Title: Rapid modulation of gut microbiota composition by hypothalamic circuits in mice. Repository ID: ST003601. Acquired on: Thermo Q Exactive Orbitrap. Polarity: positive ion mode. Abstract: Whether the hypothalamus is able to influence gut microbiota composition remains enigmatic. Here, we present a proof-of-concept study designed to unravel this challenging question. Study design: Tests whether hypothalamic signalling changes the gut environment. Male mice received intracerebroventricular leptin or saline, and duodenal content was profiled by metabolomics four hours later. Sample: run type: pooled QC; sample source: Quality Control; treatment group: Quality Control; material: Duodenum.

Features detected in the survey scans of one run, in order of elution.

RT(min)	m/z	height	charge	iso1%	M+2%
21.52	103.087	2.1e5	-	-	-
21.52	160.076	2.0e5	-	-	-
21.52	131.118	2.0e5	-	-	-
21.52	133.032	1.7e5	-	-	-
21.52	125.076	1.7e5	-	-	-
21.52	96.044	1.3e5	-	-	-
21.52	117.102	1.1e5	-	-	-
21.52	79.043	1.1e5	-	-	-
21.52	87.055	8.9e4	-	-	-
21.52	180.087	6.7e4	-	-	-
21.52	77.036	5.2e4	-	-	-
21.52	142.938	5.0e4	-	-	-
21.52	136.043	3.9e4	-	-	-
21.52	145.097	3.9e4	-	-	-
21.58	147.113	4.5e5	-	-	-
21.58	114.070	3.0e5	1	14	-
21.58	114.034	1.3e5	-	-	-
21.58	114.073	9.4e4	-	-	-
21.58	164.092	9.0e4	-	-	-
21.58	117.066	7.9e4	-	-	-
21.58	152.054	7.8e4	-	-	-
21.58	121.069	6.8e4	-	-	-
21.58	186.076	3.8e4	-	-	-
21.63	89.107	1.2e6	-	-	-
21.63	79.990	6.0e5	-	-	-
21.63	114.062	3.0e5	-	-	-
21.63	74.071	1.2e5	-	-	-
21.63	121.084	5.5e4	-	-	-
21.68	114.099	1.2e5	-	-	-
21.74	111.090	1.0e5	-	-	-
21.79	84.064	2.0e6	-	-	-
21.79	83.058	3.2e5	-	-	-
21.79	83.081	1.3e5	-	-	-
21.79	373.314	4.0e4	-	-	-
21.79	90.104	3.9e4	-	-	-
21.85	115.070	1.8e6	-	-	-
21.85	104.071	1.3e6	-	-	-
21.85	144.982	1.2e6	-	-	-
21.85	151.096	1.7e5	-	-	-
21.85	114.056	8.1e4	-	-	-
